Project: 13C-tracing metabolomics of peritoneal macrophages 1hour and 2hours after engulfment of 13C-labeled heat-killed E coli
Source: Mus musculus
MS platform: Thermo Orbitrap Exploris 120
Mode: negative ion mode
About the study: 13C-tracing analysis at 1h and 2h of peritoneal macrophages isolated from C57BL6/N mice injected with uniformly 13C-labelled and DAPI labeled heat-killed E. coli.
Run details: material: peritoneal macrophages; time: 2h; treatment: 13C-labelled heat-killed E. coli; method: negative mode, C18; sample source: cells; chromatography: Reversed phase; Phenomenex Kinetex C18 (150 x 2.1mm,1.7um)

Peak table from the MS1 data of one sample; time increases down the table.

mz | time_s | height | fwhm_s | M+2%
864.576 | 133 | 2.9e5 | 2 | -
339.236 | 133 | 2.9e5 | 11 | -
439.183 | 133 | 1.6e5 | 2 | -
339.254 | 134 | 4.6e5 | 2 | -
455.267 | 134 | 4.5e5 | 19 | -
435.164 | 134 | 3.0e5 | 10 | -
421.299 | 134 | 2.9e5 | 5 | -
523.217 | 134 | 2.7e5 | 12 | -
283.228 | 134 | 2.7e5 | 3 | -
678.451 | 134 | 2.3e5 | 3 | -
421.156 | 134 | 1.6e5 | 4 | -
687.579 | 134 | 6.5e5 | 10 | -
427.182 | 134 | 6.2e5 | 6 | -
509.261 | 134 | 5.8e5 | 5 | -
539.326 | 134 | 4.2e5 | 4 | -
363.185 | 134 | 3.8e5 | 4 | -
299.099 | 134 | 3.4e5 | 10 | -
612.386 | 134 | 3.1e5 | 10 | -
369.265 | 134 | 2.9e5 | 7 | -
377.273 | 134 | 2.9e5 | 3 | -
345.283 | 134 | 2.4e5 | 11 | -
525.310 | 134 | 2.3e5 | 12 | -
427.190 | 134 | 2.3e5 | 11 | -
641.573 | 134 | 2.1e5 | 2 | -
115.040 | 134 | 1.8e5 | 5 | -
702.597 | 134 | 6.6e5 | 9 | -
792.576 | 134 | 4.9e5 | 18 | -
534.354 | 134 | 4.4e5 | 6 | -
405.286 | 134 | 4.2e5 | 3 | -
784.513 | 134 | 3.4e5 | 6 | -
330.292 | 134 | 3.2e5 | 12 | -
778.559 | 134 | 2.6e5 | 5 | -
599.508 | 134 | 2.0e5 | 2 | -
495.300 | 134 | 2.0e5 | 6 | -
526.203 | 134 | 1.9e5 | 9 | -
363.274 | 134 | 1.6e5 | 1 | -
816.532 | 134 | 1.3e5 | 2 | -
404.292 | 134 | 4.4e5 | 10 | -
155.866 | 134 | 4.2e5 | 4 | -
93.501 | 134 | 3.8e5 | 1 | -
602.446 | 134 | 3.7e5 | 2 | -
522.390 | 134 | 2.8e5 | 13 | -
413.291 | 134 | 2.6e5 | 3 | -
489.147 | 134 | 2.2e5 | 10 | -
367.244 | 134 | 2.1e5 | 4 | -
506.378 | 134 | 1.9e5 | 3 | -
779.517 | 134 | 1.7e5 | 3 | -
794.570 | 135 | 4.8e5 | 2 | -
166.994 | 135 | 3.9e5 | 10 | -
758.498 | 135 | 3.0e5 | 5 | -
415.211 | 135 | 3.0e5 | 14 | -
686.471 | 135 | 2.7e5 | 3 | -
762.529 | 135 | 2.6e5 | 4 | -
351.254 | 135 | 2.3e5 | 3 | -
872.694 | 135 | 2.3e5 | 18 | -
752.559 | 135 | 2.3e5 | 4 | -
97.579 | 135 | 1.8e5 | 16 | -
844.563 | 135 | 1.6e5 | 4 | -
905.518 | 135 | 5.9e5 | 1 | -
433.167 | 135 | 4.8e5 | 10 | -
813.548 | 135 | 4.7e5 | 3 | -
197.155 | 135 | 4.2e5 | 2 | -
457.212 | 135 | 3.8e5 | 6 | -
611.329 | 135 | 2.5e5 | 10 | -
857.675 | 135 | 2.3e5 | 4 | -
868.607 | 135 | 2.2e5 | 12 | -
527.450 | 135 | 2.1e5 | 2 | -
66.010 | 135 | 1.9e5 | 3 | -
612.331 | 135 | 1.6e5 | 3 | -
703.597 | 135 | 1.6e5 | 5 | -
120.032 | 135 | 4.5e5 | 2 | -
221.155 | 135 | 3.3e5 | 2 | -
256.236 | 135 | 2.9e5 | 7 | -
773.634 | 135 | 2.3e5 | 4 | -
776.560 | 135 | 2.0e5 | 3 | -
341.270 | 135 | 3.5e5 | 2 | -
840.570 | 135 | 3.2e5 | 7 | -
90.946 | 135 | 3.0e5 | 1 | -
796.547 | 135 | 2.6e5 | 2 | -
378.302 | 135 | 2.3e5 | 6 | -
596.348 | 135 | 1.8e5 | 3 | -
375.308 | 136 | 4.5e5 | 2 | -
527.254 | 136 | 4.2e5 | 11 | -
137.941 | 136 | 2.6e5 | 19 | -
818.592 | 136 | 4.9e5 | 12 | -
585.529 | 136 | 4.4e5 | 7 | -
561.438 | 136 | 2.9e5 | 10 | -
409.262 | 136 | 2.7e5 | 11 | -
699.980 | 136 | 2.5e5 | 2 | -
395.239 | 136 | 2.4e5 | 7 | -
722.973 | 136 | 2.0e5 | 3 | -
855.502 | 136 | 1.7e5 | 2 | -
389.255 | 136 | 1.6e5 | 2 | -
856.506 | 136 | 1.6e5 | 1 | -
522.221 | 136 | 1.5e5 | 2 | -
862.554 | 136 | 1.5e5 | 3 | -
96.391 | 136 | 2.5e5 | 2 | -
738.540 | 136 | 2.4e5 | 7 | -
795.551 | 136 | 2.3e5 | 7 | -
93.824 | 136 | 2.2e5 | 6 | -
616.462 | 136 | 2.2e5 | 2 | -
355.286 | 136 | 1.7e5 | 4 | -
93.725 | 136 | 1.6e5 | 2 | -
276.054 | 136 | 1.4e5 | 1 | -
611.384 | 137 | 6.0e5 | 13 | -
295.228 | 137 | 4.5e5 | 3 | -
680.973 | 137 | 2.6e5 | 4 | -
551.363 | 137 | 2.6e5 | 11 | -
171.103 | 137 | 1.8e5 | 5 | -
678.452 | 137 | 1.2e5 | 2 | -
491.360 | 137 | 4.2e5 | 5 | -
389.247 | 137 | 2.8e5 | 5 | -
519.404 | 137 | 1.5e5 | 3 | -
647.306 | 137 | 1.4e5 | 4 | -
828.571 | 137 | 1.3e5 | 2 | -
701.539 | 137 | 1.3e5 | 2 | -
392.318 | 137 | 6.6e5 | 20 | -
423.112 | 137 | 4.0e5 | 2 | -
333.220 | 137 | 3.0e5 | 2 | -
846.622 | 137 | 2.3e5 | 4 | -
441.322 | 137 | 2.1e5 | 3 | -
687.981 | 137 | 1.6e5 | 5 | -
173.046 | 137 | 1.4e5 | 2 | -
71.014 | 137 | 1.3e5 | 3 | -
78.919 | 137 | 6.5e5 | 38 | -
816.576 | 137 | 5.0e5 | 17 | -
233.155 | 137 | 4.6e5 | 2 | -
411.234 | 137 | 3.9e5 | 9 | -
365.279 | 137 | 3.2e5 | 6 | -
614.358 | 137 | 3.2e5 | 2 | -
88.167 | 137 | 3.2e5 | 1 | -
413.231 | 137 | 2.6e5 | 5 | -
641.572 | 137 | 1.7e5 | 8 | -
129.056 | 137 | 1.3e5 | 4 | -
521.219 | 138 | 6.2e5 | 21 | -
761.517 | 138 | 4.9e5 | 2 | -
767.542 | 138 | 4.5e5 | 8 | -
365.249 | 138 | 4.1e5 | 4 | -
65.014 | 138 | 4.0e5 | 7 | -
698.471 | 138 | 3.3e5 | 12 | -
771.518 | 138 | 2.8e5 | 2 | -
685.462 | 138 | 2.8e5 | 3 | -
795.573 | 138 | 2.4e5 | 2 | -
389.341 | 138 | 2.3e5 | 6 | -
266.151 | 138 | 2.2e5 | 22 | -
779.517 | 138 | 1.9e5 | 4 | -
515.235 | 138 | 1.7e5 | 10 | -
417.209 | 138 | 1.7e5 | 1 | -
415.080 | 138 | 1.5e5 | 1 | -
852.612 | 138 | 1.4e5 | 2 | -
425.291 | 138 | 1.3e5 | 2 | -
613.560 | 138 | 3.5e5 | 3 | -
822.559 | 138 | 3.5e5 | 2 | -
680.472 | 138 | 2.8e5 | 8 | -
89.024 | 138 | 2.5e5 | 11 | -
419.169 | 138 | 2.2e5 | 5 | -
452.294 | 138 | 2.2e5 | 1 | -
91.317 | 138 | 1.5e5 | 4 | -
469.293 | 138 | 5.0e5 | 8 | -
413.084 | 138 | 2.6e5 | 2 | -
285.244 | 138 | 2.4e5 | 3 | -
467.275 | 138 | 1.7e5 | 8 | -
735.501 | 138 | 1.6e5 | 3 | -
417.172 | 138 | 4.9e5 | 9 | -
671.448 | 138 | 4.8e5 | 2 | -
96.615 | 138 | 4.2e5 | 1 | -
397.296 | 138 | 3.9e5 | 2 | -
699.478 | 138 | 3.5e5 | 4 | -
709.463 | 138 | 3.3e5 | 3 | -
712.988 | 138 | 2.6e5 | 2 | -
700.529 | 138 | 2.5e5 | 4 | -
135.971 | 138 | 2.3e5 | 6 | -
814.560 | 138 | 2.1e5 | 2 | -
866.590 | 138 | 1.7e5 | 6 | -
522.221 | 138 | 1.2e5 | 4 | -
470.338 | 139 | 3.8e5 | 2 | -
471.342 | 139 | 3.7e5 | 3 | -
85.501 | 139 | 3.7e5 | 2 | -
425.071 | 139 | 3.1e5 | 2 | -
401.246 | 139 | 2.5e5 | 2 | -
309.244 | 139 | 1.5e5 | 2 | -
90.059 | 139 | 1.1e5 | 3 | -
423.074 | 139 | 5.7e5 | 2 | -
606.956 | 139 | 3.7e5 | 2 | -
128.010 | 139 | 3.2e5 | 8 | -
762.508 | 139 | 2.8e5 | 7 | -
711.478 | 139 | 2.4e5 | 3 | -
658.440 | 139 | 2.3e5 | 2 | -
564.251 | 139 | 2.3e5 | 9 | -
469.335 | 139 | 1.9e5 | 3 | -
933.550 | 139 | 1.9e5 | 1 | -
790.539 | 139 | 4.2e5 | 5 | -
526.203 | 139 | 2.3e5 | 14 | -
684.957 | 139 | 2.2e5 | 2 | -
171.139 | 139 | 2.0e5 | 3 | -
867.539 | 139 | 1.8e5 | 1 | -
802.559 | 139 | 1.8e5 | 3 | -
604.959 | 140 | 3.5e5 | 2 | -
468.332 | 140 | 1.8e5 | 2 | -
726.545 | 140 | 1.6e5 | 5 | -
